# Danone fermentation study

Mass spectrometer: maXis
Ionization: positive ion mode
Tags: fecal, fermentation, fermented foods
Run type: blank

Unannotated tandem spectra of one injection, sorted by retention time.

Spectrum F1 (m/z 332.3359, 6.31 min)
s, > 40 %: m/z 149.0599
m, 10–40 %: m/z 150.0637
w, ≤ 10 %: m/z 105.0333,147.0685,151.0692,177.1133,208.9680,240.2689,247.9323,289.2135

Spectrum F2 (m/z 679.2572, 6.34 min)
s, > 40 %: m/z 365.1360
m, 10–40 %: m/z 337.1060,366.1416
w, ≤ 10 %: m/z 317.9510,338.1103,364.9186,365.7131,367.1165,367.1472,677.4187

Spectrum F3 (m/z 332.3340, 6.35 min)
s, > 40 %: m/z 149.0595,332.3304
m, 10–40 %: m/z 105.0340
w, ≤ 10 %: m/z 106.0373,150.0632,163.1465,165.1146,240.2704,268.8971,311.0850

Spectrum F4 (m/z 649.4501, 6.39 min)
s, > 40 %: m/z 337.1034
m, 10–40 %: m/z 338.1090,649.4495
w, ≤ 10 %: m/z 337.0511,339.1130,451.0418,469.0587

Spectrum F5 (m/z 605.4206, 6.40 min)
s, > 40 %: m/z 605.4207
w, ≤ 10 %: m/z 262.9050,337.1106,365.1326,390.8479,475.0201,478.4879,568.4434,602.4843,603.3594

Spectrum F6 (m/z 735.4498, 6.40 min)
s, > 40 %: m/z 735.4415
w, ≤ 10 %: m/z 149.0596,194.9490,427.0533,498.7356,535.1931,562.8314,637.0307,689.4378,717.8119

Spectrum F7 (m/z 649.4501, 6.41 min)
s, > 40 %: m/z 337.1035
m, 10–40 %: m/z 338.1107,649.4547
w, ≤ 10 %: m/z 149.0614,457.9948,469.0521,479.0522

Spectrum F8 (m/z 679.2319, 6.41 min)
s, > 40 %: m/z 337.1044,365.1346
m, 10–40 %: m/z 338.1020,366.1413
w, ≤ 10 %: m/z 233.0569,252.9525,265.9424,337.0125,365.0585,553.0047

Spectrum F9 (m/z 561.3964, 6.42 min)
s, > 40 %: m/z 561.3957
w, ≤ 10 %: m/z 136.0066,163.0753,201.1052,203.1807,224.0244,262.9061,489.2476,540.8884,551.0563

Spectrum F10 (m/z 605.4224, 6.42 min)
s, > 40 %: m/z 605.4164
m, 10–40 %: m/z 602.8704
w, ≤ 10 %: m/z 164.9268,278.8761,325.0158,365.1219,460.1700,481.9521,505.7849,526.9526

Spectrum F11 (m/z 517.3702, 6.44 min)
s, > 40 %: m/z 517.3749
w, ≤ 10 %: m/z 185.0388,218.9876,223.1268,224.9807,262.9489,471.0385,499.3504,508.8413,515.3071

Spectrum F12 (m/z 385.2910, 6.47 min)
s, > 40 %: m/z 385.2909
m, 10–40 %: m/z 172.9462,338.0947
w, ≤ 10 %: m/z 123.0640,149.0629,197.1868,331.2565,336.8458,340.2863,383.1750

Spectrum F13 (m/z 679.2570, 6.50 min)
s, > 40 %: m/z 337.1050,365.1362
m, 10–40 %: m/z 366.1431
w, ≤ 10 %: m/z 185.0418,338.1142,381.2281,385.1021,451.0479,620.7272,677.4024

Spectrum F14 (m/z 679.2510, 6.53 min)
s, > 40 %: m/z 337.1041,365.1352
m, 10–40 %: m/z 338.1119,366.1342
w, ≤ 10 %: m/z 131.8542,213.0595,363.3040,375.0710,464.8997,677.3884

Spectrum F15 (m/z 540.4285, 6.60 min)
s, > 40 %: m/z 283.2617,540.4299
m, 10–40 %: m/z 123.1136,340.3218,341.3269
w, ≤ 10 %: m/z 87.0429,211.1065,285.2664,336.8596,522.4528

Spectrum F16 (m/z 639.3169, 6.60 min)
s, > 40 %: m/z 325.1942,337.1036
m, 10–40 %: m/z 326.1980,338.1102
w, ≤ 10 %: m/z 179.0032,203.1290,325.1541,342.8438,376.8178,596.9061

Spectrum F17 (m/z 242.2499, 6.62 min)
s, > 40 %: m/z 242.2510
m, 10–40 %: m/z 105.0323,181.0011
w, ≤ 10 %: m/z 85.1015,142.9590,223.0881

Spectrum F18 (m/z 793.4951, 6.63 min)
s, > 40 %: m/z 793.4941
m, 10–40 %: m/z 382.8623,747.4844
w, ≤ 10 %: m/z 204.9216,226.1122,275.0077,469.0592,689.4371,748.4852,790.6096

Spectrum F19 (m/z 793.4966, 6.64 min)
s, > 40 %: m/z 793.4963
m, 10–40 %: m/z 337.1056,365.1403,747.4836
w, ≤ 10 %: m/z 87.0470,117.0962,303.0545,393.0510,748.4960,789.5439

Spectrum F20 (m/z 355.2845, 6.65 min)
s, > 40 %: m/z 355.2809
m, 10–40 %: m/z 331.3051
w, ≤ 10 %: m/z 75.0250,220.8598,231.1415,274.8949,296.9204,313.2567,350.3119,353.7166

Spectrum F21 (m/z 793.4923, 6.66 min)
s, > 40 %: m/z 793.4913
w, ≤ 10 %: m/z 221.1431,382.8608,689.4497,713.0840,747.4301,789.5528,790.5850,791.5771,791.6198

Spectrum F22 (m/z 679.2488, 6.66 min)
s, > 40 %: m/z 337.1052,365.1373
m, 10–40 %: m/z 338.1054,366.1386
w, ≤ 10 %: m/z 364.1201,365.2628,367.1435,502.7974,584.7491,677.4099

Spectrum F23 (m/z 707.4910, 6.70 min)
s, > 40 %: m/z 365.1415,707.4982
m, 10–40 %: m/z 367.1446
w, ≤ 10 %: m/z 243.1072,290.0893,310.1268,326.8714,365.0897,366.1467,460.7663

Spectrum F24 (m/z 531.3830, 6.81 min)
s, > 40 %: m/z 114.9805,121.0675,203.1470,252.9161,290.8853,313.0220,325.0654,435.0757,447.2112,529.3850

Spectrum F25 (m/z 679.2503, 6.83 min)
s, > 40 %: m/z 337.1066,365.1349
m, 10–40 %: m/z 338.1109,366.1352,677.4017
w, ≤ 10 %: m/z 285.9138,337.0197,337.0711,367.1356,677.3574

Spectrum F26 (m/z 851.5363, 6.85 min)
s, > 40 %: m/z 851.5345
m, 10–40 %: m/z 805.5090,807.9874
w, ≤ 10 %: m/z 158.9345,287.9756,337.0996,566.0090,806.5236,808.0290,847.5849

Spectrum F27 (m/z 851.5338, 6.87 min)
s, > 40 %: m/z 851.5348
w, ≤ 10 %: m/z 87.0450,133.9264,306.8684,694.0016,747.4839,805.5392,806.5154,808.0000,847.5690

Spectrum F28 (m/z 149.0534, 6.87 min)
s, > 40 %: m/z 105.0334
m, 10–40 %: m/z 91.0516,124.9629
w, ≤ 10 %: m/z 80.9461

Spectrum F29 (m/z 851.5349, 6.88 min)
s, > 40 %: m/z 851.5403
m, 10–40 %: m/z 209.0809,805.5123,807.9816
w, ≤ 10 %: m/z 145.0806,376.8499,445.2962,806.5349,807.5387,817.8843

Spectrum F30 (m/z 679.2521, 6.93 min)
s, > 40 %: m/z 337.1044,365.1362
m, 10–40 %: m/z 338.1088,366.1375
w, ≤ 10 %: m/z 164.9290,166.0797,339.1122,365.0686,367.1468,677.4022

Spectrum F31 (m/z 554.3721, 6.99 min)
s, > 40 %: m/z 554.3722
m, 10–40 %: m/z 244.1822,337.1037,551.6260
w, ≤ 10 %: m/z 81.0290,115.0712,219.1638,233.1943,257.0407,551.3640

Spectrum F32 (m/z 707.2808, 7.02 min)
s, > 40 %: m/z 365.1386
m, 10–40 %: m/z 87.0434,366.1160,411.0283,449.1594,456.3171,469.0666
w, ≤ 10 %: m/z 81.0641,108.0868,260.2404

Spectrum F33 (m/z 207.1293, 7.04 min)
s, > 40 %: m/z 148.0855,165.1129
m, 10–40 %: m/z 80.9489,124.0900,166.0984
w, ≤ 10 %: m/z 83.0585,84.0439,149.0896,166.0721

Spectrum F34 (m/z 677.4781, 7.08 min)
s, > 40 %: m/z 365.1369
m, 10–40 %: m/z 337.1026,366.1425,677.4834
w, ≤ 10 %: m/z 130.0977,326.2012,338.1141,367.1478,377.3135,382.8445

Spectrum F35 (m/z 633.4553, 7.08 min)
s, > 40 %: m/z 633.4620
m, 10–40 %: m/z 631.3993
w, ≤ 10 %: m/z 148.9603,170.9489,284.8892,330.1360,337.1024,338.0998,420.8221,538.5177

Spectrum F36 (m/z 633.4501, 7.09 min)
s, > 40 %: m/z 633.4557
m, 10–40 %: m/z 164.9319
w, ≤ 10 %: m/z 311.2917,337.1018,350.7993,353.2410,438.8064,535.9787,628.5122,631.3928

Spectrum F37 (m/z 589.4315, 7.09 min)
s, > 40 %: m/z 589.4277
w, ≤ 10 %: m/z 128.9548,270.8844,288.8954,294.8930,296.8821,355.0797,508.0108,542.8729,587.7572

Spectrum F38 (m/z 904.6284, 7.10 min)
s, > 40 %: m/z 87.0435,322.8665,337.0981,863.5763,904.6206
m, 10–40 %: m/z 115.0765,203.1285,518.7665,671.0249,864.3782

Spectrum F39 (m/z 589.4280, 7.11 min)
s, > 40 %: m/z 589.4302
w, ≤ 10 %: m/z 158.9190,204.0881,205.0223,221.0253,283.2465,310.3134,365.1134,382.8896,542.9606

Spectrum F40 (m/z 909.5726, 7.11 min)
s, > 40 %: m/z 909.5795
m, 10–40 %: m/z 905.6349,906.6514
w, ≤ 10 %: m/z 87.0453,183.0638,255.2106,337.1107,388.7765,863.5688,905.5435

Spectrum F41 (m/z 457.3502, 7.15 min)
s, > 40 %: m/z 457.3513
m, 10–40 %: m/z 262.8959
w, ≤ 10 %: m/z 142.9442,153.0579,247.1207,254.8641,336.8404,337.1047,338.1011,438.8282

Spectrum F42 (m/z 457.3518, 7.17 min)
s, > 40 %: m/z 457.3514
m, 10–40 %: m/z 164.9294,337.1000
w, ≤ 10 %: m/z 87.0267,149.0540,247.0785,262.8989,387.2630,441.3288,455.3311

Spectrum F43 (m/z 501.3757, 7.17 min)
s, > 40 %: m/z 501.3741
w, ≤ 10 %: m/z 286.8857,288.8609,309.2113,327.1916,365.1259,388.7507,445.2683,480.3111,499.3678

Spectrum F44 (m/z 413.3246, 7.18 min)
s, > 40 %: m/z 413.3206
m, 10–40 %: m/z 101.0691,149.0616
w, ≤ 10 %: m/z 109.1009,150.0625,215.0254,266.8855,312.2632,337.1210,354.9045

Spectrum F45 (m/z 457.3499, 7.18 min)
s, > 40 %: m/z 457.3449
m, 10–40 %: m/z 142.9517,337.1065
w, ≤ 10 %: m/z 164.9263,262.9002,264.8574,271.1319,296.7953,338.0960,353.1790

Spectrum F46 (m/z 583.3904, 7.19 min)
s, > 40 %: m/z 583.3905
m, 10–40 %: m/z 215.1497,244.1690,244.8981
w, ≤ 10 %: m/z 164.9327,185.0540,233.0588,323.2231,442.8025,560.4827

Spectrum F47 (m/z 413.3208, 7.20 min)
s, > 40 %: m/z 413.3217
m, 10–40 %: m/z 149.0580,191.1153
w, ≤ 10 %: m/z 202.0518,219.0228,266.0927,292.8687,375.9430,410.4655,411.4627

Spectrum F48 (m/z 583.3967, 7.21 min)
s, > 40 %: m/z 583.3882
m, 10–40 %: m/z 159.1436,175.1307,176.1365,186.1187,313.3067,315.2835,337.1070,365.1324,386.9670

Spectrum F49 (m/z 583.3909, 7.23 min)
s, > 40 %: m/z 583.3909
w, ≤ 10 %: m/z 175.1279,193.0974,215.1555,233.1772,242.2871,366.1351,497.2827,545.3451,580.3856

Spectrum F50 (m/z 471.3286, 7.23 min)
s, > 40 %: m/z 471.3294
w, ≤ 10 %: m/z 133.0588,186.9118,224.9883,307.1055,363.1696,374.1989,394.8533,398.8747,439.1884

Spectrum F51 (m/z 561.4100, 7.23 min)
s, > 40 %: m/z 559.3846
m, 10–40 %: m/z 115.0819,117.0905,175.1340,337.1027
w, ≤ 10 %: m/z 227.0393,298.8407,404.9099,462.1541,559.4545

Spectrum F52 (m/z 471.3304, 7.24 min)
s, > 40 %: m/z 471.3254
m, 10–40 %: m/z 251.0477,307.1133,363.1786,468.4556
w, ≤ 10 %: m/z 87.0434,106.0329,164.9274,311.2992,397.4202

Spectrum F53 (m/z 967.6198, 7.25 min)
s, > 40 %: m/z 967.6201
m, 10–40 %: m/z 87.0451
w, ≤ 10 %: m/z 123.0795,297.1452,614.7809,673.6054,921.5812,922.6198,963.6790,964.7204

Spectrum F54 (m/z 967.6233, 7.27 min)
s, > 40 %: m/z 967.6144
m, 10–40 %: m/z 921.6162
w, ≤ 10 %: m/z 87.0429,183.1004,262.1078,455.2923,634.8524,921.5439,963.6691,964.6553

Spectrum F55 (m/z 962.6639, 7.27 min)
s, > 40 %: m/z 87.0432,962.6661
m, 10–40 %: m/z 226.1149,596.7793,789.5195,817.5869,921.5956,921.6463,922.5560,922.5903

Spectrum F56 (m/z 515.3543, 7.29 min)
s, > 40 %: m/z 515.3534
w, ≤ 10 %: m/z 115.0763,172.0722,202.0373,218.9140,224.0120,337.1086,358.2328,390.8497,418.7505

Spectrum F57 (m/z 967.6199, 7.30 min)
s, > 40 %: m/z 967.6195
w, ≤ 10 %: m/z 87.0465,231.1215,337.1054,347.0191,814.8989,963.6509,963.6932,964.6645,965.2415

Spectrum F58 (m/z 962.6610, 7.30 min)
s, > 40 %: m/z 87.0433,337.1115,339.1061,346.7921,357.1851,482.7712,576.4734,749.2838,921.5720,931.0230

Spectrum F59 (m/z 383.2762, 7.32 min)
s, > 40 %: m/z 383.2750
m, 10–40 %: m/z 164.9303,284.8892
w, ≤ 10 %: m/z 295.1462,325.7765,363.3049

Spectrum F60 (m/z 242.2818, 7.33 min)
s, > 40 %: m/z 242.2834
w, ≤ 10 %: m/z 83.0889,85.1060,105.0328,124.9378,137.9358,142.9288,142.9506,174.0761,195.0746
